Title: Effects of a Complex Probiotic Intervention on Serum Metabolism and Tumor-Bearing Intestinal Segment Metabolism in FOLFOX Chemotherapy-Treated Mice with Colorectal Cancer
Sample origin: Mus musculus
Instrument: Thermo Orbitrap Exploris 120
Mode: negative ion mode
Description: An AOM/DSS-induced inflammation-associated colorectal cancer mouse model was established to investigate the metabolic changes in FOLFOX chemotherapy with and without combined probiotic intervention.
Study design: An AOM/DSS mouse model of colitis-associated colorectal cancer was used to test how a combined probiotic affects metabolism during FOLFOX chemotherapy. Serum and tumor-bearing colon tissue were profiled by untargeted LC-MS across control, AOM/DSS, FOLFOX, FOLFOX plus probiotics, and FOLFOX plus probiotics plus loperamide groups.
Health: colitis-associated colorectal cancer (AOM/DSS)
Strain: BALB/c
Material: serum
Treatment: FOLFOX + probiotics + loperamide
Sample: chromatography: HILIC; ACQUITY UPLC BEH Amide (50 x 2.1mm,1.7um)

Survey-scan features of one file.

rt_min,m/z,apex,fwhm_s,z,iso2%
0.13,408.878,2.4e4,5,-,-
0.14,337.908,2.3e4,6,-,-
0.18,116.928,8.2e5,5,-,-
0.19,248.972,2.1e5,3,-,-
0.21,353.825,1.9e6,2,-,-
0.22,509.328,1.6e6,4,1,-
0.22,73.029,1.1e6,16,-,-
0.22,368.974,7.8e5,4,-,-
0.22,194.941,4.9e5,3,-,-
0.23,549.284,1.9e6,3,-,-
0.23,473.281,1.3e6,3,-,-
0.23,183.004,1.2e6,4,-,-
0.23,116.324,1.0e6,3,-,-
0.23,201.022,7.3e5,4,-,-
0.23,294.180,5.1e5,4,-,-
0.24,249.149,1.3e6,3,-,-
0.25,233.011,1.9e6,5,-,-
0.25,225.024,1.8e6,2,-,-
0.25,497.328,1.5e6,3,-,-
0.26,250.144,1.0e6,5,-,-
0.26,209.154,9.6e5,3,-,-
0.26,289.129,5.8e5,3,-,-
0.31,1060.790,1.8e6,6,-,-
0.31,296.267,1.5e6,2,-,-
0.31,1090.833,1.5e6,5,-,-
0.34,364.208,1.2e6,3,-,-
0.34,1015.808,7.2e5,3,-,-
0.35,361.235,1.9e6,5,-,-
0.35,363.250,1.7e6,6,-,-
0.35,366.225,1.2e6,3,-,-
0.35,981.796,1.0e6,3,-,-
0.35,1092.851,6.7e5,3,-,-
0.36,1112.821,1.9e6,3,1,58
0.36,1062.803,1.9e6,5,1,-
0.36,337.235,1.6e6,10,-,-
0.36,983.811,1.4e6,3,-,-
0.36,429.284,1.2e6,5,-,-
0.36,423.220,1.2e6,3,-,-
0.36,579.388,1.1e6,3,-,-
0.36,599.441,1.1e6,3,-,-
0.36,70.312,1.0e6,3,-,-
0.38,625.446,1.1e6,4,-,-
0.38,597.427,6.4e5,3,-,-
0.39,581.453,1.8e6,5,-,-
0.39,279.200,1.6e6,3,-,-
0.39,127.998,1.2e6,3,-,-
0.39,275.200,1.2e6,5,-,-
0.40,173.071,1.8e6,5,-,-
0.40,148.040,1.6e6,3,-,-
0.40,349.202,1.0e6,3,-,-
0.40,325.182,8.0e5,4,-,-
0.40,179.988,6.7e5,13,-,-
0.41,151.947,1.2e6,15,-,-
0.42,859.528,1.9e6,3,1,-
0.42,205.034,1.4e6,5,-,-
0.42,98.170,1.3e6,2,-,-
0.42,881.514,1.3e6,2,-,-
0.42,898.540,1.2e6,2,-,-
0.42,617.367,1.1e6,3,-,-
0.42,415.178,9.9e5,3,-,-
0.42,901.541,9.6e5,9,-,-
0.42,869.519,5.4e5,6,-,-
0.42,822.526,5.0e5,4,-,-
0.43,211.133,9.5e5,2,-,-
0.43,915.558,7.3e5,3,-,-
0.43,501.393,5.6e5,4,-,-
0.43,503.408,4.8e5,5,-,-
0.43,227.164,4.6e5,3,-,-
0.44,279.159,1.1e6,2,-,-
0.44,173.008,9.1e5,3,-,-
0.44,555.440,5.5e5,5,-,-
0.44,361.200,4.8e5,3,-,-
0.45,427.196,2.0e6,3,-,-
0.45,795.557,2.0e6,3,1,-
0.45,865.640,1.8e6,7,1,-
0.45,190.948,1.6e6,3,-,-
0.45,233.117,1.3e6,3,-,-
0.45,333.110,1.1e6,3,-,-
0.45,869.671,1.1e6,7,-,-
0.45,821.563,9.6e5,7,-,-
0.45,163.060,8.9e5,3,-,-
0.45,443.173,8.6e5,5,-,-
0.45,763.556,8.4e5,6,-,-
0.45,311.221,7.8e5,3,-,-
0.45,863.627,7.6e5,7,1,-
0.45,425.253,7.5e5,3,-,-
0.45,183.102,7.3e5,2,-,-
0.45,155.107,7.3e5,4,-,-
0.45,789.509,6.8e5,4,-,-
0.45,360.129,6.0e5,3,-,-
0.45,365.195,5.8e5,2,-,-
0.45,787.594,5.3e5,7,1,-
0.45,867.659,4.4e5,6,-,-
0.45,112.987,3.5e5,3,-,-
0.45,216.077,3.4e5,7,-,-
0.45,365.266,3.1e5,5,-,-
0.45,111.008,2.6e5,7,-,-
0.46,251.128,1.8e6,3,-,-
0.46,769.543,1.7e6,3,-,-
0.46,284.960,1.4e6,4,-,-
0.46,553.373,1.2e6,3,1,-
0.46,165.091,1.1e6,3,-,-
0.46,765.508,9.6e5,7,-,-
0.46,579.388,9.2e5,3,-,-
0.46,872.689,8.2e5,7,-,-
0.46,577.373,7.6e5,3,-,-
0.46,759.563,5.9e5,7,1,-
0.46,790.611,4.2e5,7,-,-
0.46,465.130,4.0e5,3,-,-
0.47,781.483,2.0e6,3,1,71
0.47,838.479,1.9e6,5,1,-
0.47,500.191,1.9e6,3,-,-
0.47,836.477,1.4e6,4,1,-
0.47,182.824,1.4e6,3,-,-
0.47,267.945,1.3e6,4,-,-
0.47,286.958,1.2e6,4,-,-
0.47,987.640,1.1e6,3,1,32
0.47,180.841,1.0e6,4,-,-
0.47,269.943,9.9e5,4,-,-
0.47,178.843,8.6e5,4,-,-
0.47,413.180,8.6e5,3,-,-
0.47,160.842,7.5e5,3,-,-
0.47,868.520,7.0e5,3,-,-
0.47,142.917,6.4e5,5,-,-
0.47,184.822,6.0e5,3,-,-
0.47,862.478,5.1e5,3,-,-
0.47,174.055,5.1e5,3,-,-
0.47,284.053,4.6e5,3,-,-
0.47,961.623,4.2e5,3,1,-
0.47,162.840,3.9e5,3,-,-
0.47,1007.608,3.4e5,3,-,-
0.47,860.479,3.0e5,4,-,-
0.47,242.048,2.9e5,3,-,-
0.47,224.762,2.6e5,4,-,-
0.47,1035.639,2.2e5,5,-,-
0.49,840.491,1.2e6,4,-,-
0.49,914.505,7.6e5,6,1,-
0.49,890.507,7.5e5,5,1,28
0.49,888.507,7.5e5,4,-,-
0.49,884.478,7.2e5,4,1,-
0.49,959.608,6.4e5,4,1,-
0.49,140.919,6.0e5,3,-,-
0.49,912.508,5.7e5,6,1,-
0.49,529.424,3.9e5,5,-,-
0.49,158.844,3.7e5,3,-,-
0.49,874.610,3.5e5,3,-,-
0.49,140.986,3.3e5,7,-,-
0.49,352.220,2.4e5,3,-,-
0.49,165.894,2.0e5,3,-,-
0.50,886.478,8.6e5,4,1,-
0.50,789.610,7.8e5,7,-,-
0.50,900.632,5.2e5,4,-,-
0.50,141.091,4.7e5,6,-,-
0.50,199.133,4.4e5,8,-,-
0.50,237.112,3.9e5,3,-,-
0.50,273.974,3.8e5,4,-,-
0.50,243.043,3.7e5,5,-,-
0.50,403.187,3.7e5,3,-,-
0.50,197.042,3.6e5,4,-,-
0.50,1011.639,3.1e5,4,-,-
0.50,155.061,2.3e5,7,-,-
0.51,871.687,1.4e6,7,-,-
0.51,253.143,1.4e6,7,-,-
0.51,125.035,1.2e6,3,-,-
0.51,155.001,9.5e5,9,-,-
0.51,445.140,7.6e5,3,-,-
0.51,363.216,7.2e5,3,-,-
0.51,172.957,7.1e5,9,-,-
0.51,210.007,5.5e5,4,-,-
0.51,902.544,3.6e5,8,-,-
0.51,208.064,3.5e5,4,-,-
0.51,222.764,3.4e5,5,-,-
0.51,159.064,3.3e5,10,-,-
0.51,256.966,3.1e5,3,-,-
0.51,178.050,2.7e5,5,-,-
0.51,747.563,2.6e5,5,-,-
0.52,315.253,1.2e6,3,-,-
0.52,217.002,8.7e5,8,-,-
0.52,788.520,8.4e5,3,-,-
0.52,531.298,6.8e5,5,1,-
0.52,156.990,6.5e5,9,-,-
0.52,161.008,6.3e5,3,-,-
0.52,846.576,5.9e5,5,-,-
0.52,207.050,5.5e5,4,-,-
0.52,926.605,4.2e5,5,1,-
0.53,145.036,6.7e5,3,-,-
0.53,76.970,4.4e5,7,-,-
0.53,97.040,3.4e5,4,-,-
0.53,201.025,3.3e5,6,-,-
0.53,169.849,3.2e5,5,-,-
0.53,90.955,2.5e5,5,-,-
0.53,167.851,1.9e5,5,-,-
0.53,83.013,1.5e5,3,-,-
0.54,99.178,2.0e6,2,-,-
0.54,880.641,1.7e6,3,1,-
0.54,154.947,1.7e6,26,-,-
0.54,908.674,1.3e6,3,-,-
0.54,874.592,1.0e6,2,1,-
0.54,147.029,1.0e6,4,-,-
0.54,974.599,9.9e5,3,1,-
0.54,910.687,9.4e5,3,-,-
0.54,223.027,3.5e5,9,-,-
0.54,227.128,3.1e5,3,-,-
0.54,293.086,2.6e5,4,-,-
0.54,255.087,2.5e5,3,-,-
0.55,882.661,1.7e6,2,-,-
0.55,101.024,1.6e6,5,-,-
0.55,1022.592,1.4e6,3,1,-
0.55,906.613,1.3e6,3,1,-
0.55,211.071,9.7e5,3,-,-
0.55,856.622,9.2e5,3,-,-
0.55,99.401,7.2e5,3,-,-
0.55,998.591,7.2e5,3,1,-
0.55,855.633,7.1e5,2,-,-
0.55,98.955,5.9e5,3,-,-
0.55,180.033,5.0e5,3,-,-
0.55,950.605,3.8e5,4,-,-
0.56,96.623,2.0e6,3,-,-
0.56,832.616,2.0e6,3,1,-
0.56,788.557,1.5e6,3,1,-
0.56,888.572,1.5e6,3,1,-
0.56,89.175,1.3e6,3,-,-
0.56,345.205,1.1e6,4,-,-
0.56,882.613,1.0e6,3,1,-
0.56,89.286,5.9e5,3,-,-
0.56,575.466,5.3e5,7,-,-
0.56,958.638,4.6e5,9,-,-
0.56,365.180,4.2e5,3,-,-
0.57,928.588,1.8e6,3,1,-
0.57,826.593,1.3e6,3,1,-
0.57,952.588,1.2e6,3,1,-
0.57,86.508,1.1e6,4,-,-
0.57,994.560,8.7e5,4,1,-
0.57,577.481,7.6e5,7,1,-
0.57,89.399,7.5e5,3,-,-
0.57,96.287,6.7e5,3,-,-
0.57,765.560,6.6e5,3,-,-
0.57,862.556,6.5e5,4,-,-
0.57,956.621,6.2e5,3,-,-
0.57,85.836,5.7e5,3,-,-
0.57,86.620,5.3e5,4,-,-
0.57,89.510,3.9e5,3,-,-
0.57,336.147,3.7e5,5,-,-
0.57,239.058,2.2e5,11,-,-
0.58,83.505,1.8e6,4,-,-
0.58,93.509,1.4e6,3,-,-
0.58,86.396,1.1e6,3,-,-
0.58,838.556,1.1e6,3,1,-
0.58,924.557,1.1e6,3,1,-
0.58,810.505,9.7e5,3,-,-
0.58,529.330,8.6e5,3,-,-
0.58,86.732,6.4e5,5,-,-
0.58,967.598,6.3e5,3,-,-
0.58,496.245,5.6e5,16,-,-
0.58,943.600,4.5e5,5,-,-
0.58,86.844,3.0e5,4,-,-
0.60,80.279,2.0e6,4,-,-
0.60,732.494,1.5e6,3,1,-
0.60,720.494,1.3e6,5,1,-
0.60,83.170,1.2e6,4,-,-
0.60,87.838,1.2e6,5,-,-
0.60,301.103,1.0e6,4,-,-
0.60,93.621,1.0e6,3,-,-
0.60,744.495,9.5e5,4,1,-
0.60,80.390,8.7e5,3,-,-
0.60,83.618,8.2e5,5,-,-
0.60,83.281,6.0e5,3,-,-
0.60,708.494,6.0e5,4,-,-
0.60,87.949,5.4e5,4,-,-
0.60,718.478,5.4e5,3,-,-
0.60,519.403,4.9e5,9,-,-
0.60,83.729,4.5e5,4,-,-
0.60,535.398,4.1e5,6,-,-
0.60,579.497,2.9e5,4,-,-
0.61,786.504,1.5e6,5,1,-
0.61,734.509,1.0e6,4,1,-
0.62,91.066,1.7e6,5,-,-
0.62,814.556,1.6e6,5,1,-
0.62,799.557,1.1e6,5,-,-
0.62,91.177,4.3e5,3,-,-
0.62,267.071,4.2e5,5,-,-
0.63,254.175,6.3e5,5,-,-
0.63,194.048,5.3e5,5,-,-
0.63,79.957,3.2e5,7,-,-
0.63,240.159,3.2e5,5,-,-
0.64,85.171,1.5e6,5,-,-
0.64,239.128,1.4e6,4,-,-
0.64,80.951,1.4e6,3,-,-
0.64,84.834,1.4e6,5,-,-
0.64,82.056,1.3e6,4,-,-
0.64,117.070,1.1e6,5,-,-
0.64,80.727,9.5e5,4,-,-
0.64,147.011,7.0e5,8,-,-
0.64,760.488,7.0e5,5,1,-
0.64,85.282,7.0e5,4,-,-
0.64,940.551,6.9e5,4,-,-
0.64,77.836,6.6e5,3,-,-
0.64,423.183,6.0e5,3,-,-
0.64,77.612,6.0e5,3,-,-
0.64,753.524,6.0e5,3,-,-
0.64,201.112,6.0e5,7,-,-
0.64,904.588,6.0e5,5,-,-
0.64,81.062,5.7e5,3,-,-
0.64,712.526,5.3e5,3,-,-
0.64,173.117,4.6e5,6,-,-
0.64,473.362,4.2e5,13,-,-
0.64,125.035,3.8e5,3,-,-
0.64,88.175,3.4e5,3,-,-
0.64,521.419,3.3e5,10,-,-
0.64,199.169,2.4e5,7,-,-
0.65,512.267,1.8e6,6,1,-
0.65,79.390,1.8e6,3,-,-
0.65,327.231,1.5e6,5,-,-
0.65,359.185,1.4e6,5,1,-
0.65,770.564,1.4e6,3,1,-
0.65,335.221,1.3e6,4,-,-
0.65,946.560,1.3e6,7,1,-
0.65,906.606,1.3e6,3,1,-
0.65,266.139,1.3e6,3,-,-
0.65,920.582,1.2e6,3,-,-
0.65,892.552,1.1e6,3,1,-
0.65,142.060,1.1e6,4,-,-
0.65,75.008,1.0e6,7,-,-
0.65,253.216,9.7e5,7,-,-
0.65,860.561,9.7e5,3,-,-
0.65,199.133,9.6e5,3,-,-
0.65,201.149,9.4e5,3,-,-
0.65,729.524,9.2e5,3,-,-
0.65,736.487,9.2e5,3,-,-
0.65,82.616,9.1e5,3,-,-
0.65,119.016,8.8e5,7,-,-
0.65,252.159,8.5e5,4,-,-
0.65,287.007,8.4e5,4,-,-
0.65,784.618,8.3e5,3,-,-
0.65,878.577,8.2e5,3,-,-
0.65,285.206,7.4e5,3,-,-
0.65,712.489,7.4e5,3,-,-
0.65,119.034,7.0e5,9,-,-
0.65,672.496,6.9e5,3,-,-
0.65,447.168,6.9e5,3,-,-
0.65,916.561,6.4e5,7,1,66
0.65,810.629,6.4e5,6,-,-
0.65,88.064,6.3e5,5,-,-
0.65,166.050,6.0e5,5,-,-
0.65,226.144,6.0e5,3,-,-
0.65,287.222,5.9e5,5,-,-
0.65,90.950,5.8e5,5,-,-
0.65,696.494,5.7e5,3,-,-
0.65,241.071,5.5e5,6,-,-
0.65,796.582,5.2e5,3,-,-
0.65,228.159,5.1e5,7,-,-
0.65,250.144,4.9e5,5,-,-
0.65,185.117,4.7e5,5,-,-
0.65,269.247,4.4e5,6,-,-
0.65,465.303,4.2e5,8,-,-
0.65,183.102,3.8e5,5,-,-
0.65,98.024,3.7e5,15,-,-
0.65,862.574,3.7e5,3,-,-
0.65,116.071,3.6e5,6,-,-
0.65,103.040,3.6e5,12,-,-
0.65,173.071,3.6e5,3,-,-
0.65,96.942,3.6e5,17,-,-
0.65,130.087,3.4e5,3,-,-
0.65,320.230,3.2e5,4,-,-
0.65,250.093,3.2e5,3,-,-
0.65,83.013,2.8e5,7,-,-
0.65,367.211,2.7e5,7,-,-
0.65,124.971,2.2e5,21,-,-
0.66,377.232,1.4e6,5,1,-
0.66,163.039,1.3e6,9,-,-
0.66,499.283,1.2e6,5,1,-
0.66,349.149,1.2e6,3,-,-
0.66,496.271,7.3e5,4,-,-
0.66,795.545,7.1e5,5,-,-
0.66,145.050,6.7e5,7,-,-
0.66,211.097,5.7e5,3,-,-
0.66,251.095,5.7e5,15,-,-
0.66,349.237,5.0e5,4,-,-
0.66,855.499,4.8e5,8,-,-
0.66,175.024,4.4e5,16,-,-
0.66,379.248,4.2e5,4,-,-
0.66,214.144,3.9e5,5,-,-
0.66,157.123,3.7e5,6,-,-
0.66,309.278,3.6e5,4,-,-
0.66,931.565,3.5e5,4,-,-
0.66,557.286,3.2e5,5,-,-
0.66,859.530,3.0e5,21,-,-
0.66,505.279,2.7e5,6,-,-
0.66,476.276,2.2e5,8,-,-
0.67,99.008,2.0e6,6,-,-
0.67,761.578,1.9e6,7,1,-
0.67,257.175,1.8e6,6,1,-
0.67,898.577,1.8e6,6,-,-
0.67,934.597,1.8e6,5,1,-
0.67,555.271,1.4e6,6,1,-
0.67,157.086,1.4e6,5,-,-
0.67,116.928,1.4e6,19,-,-
0.67,942.579,1.4e6,3,1,55
0.67,433.279,1.3e6,5,1,-
0.67,457.279,1.3e6,5,1,-
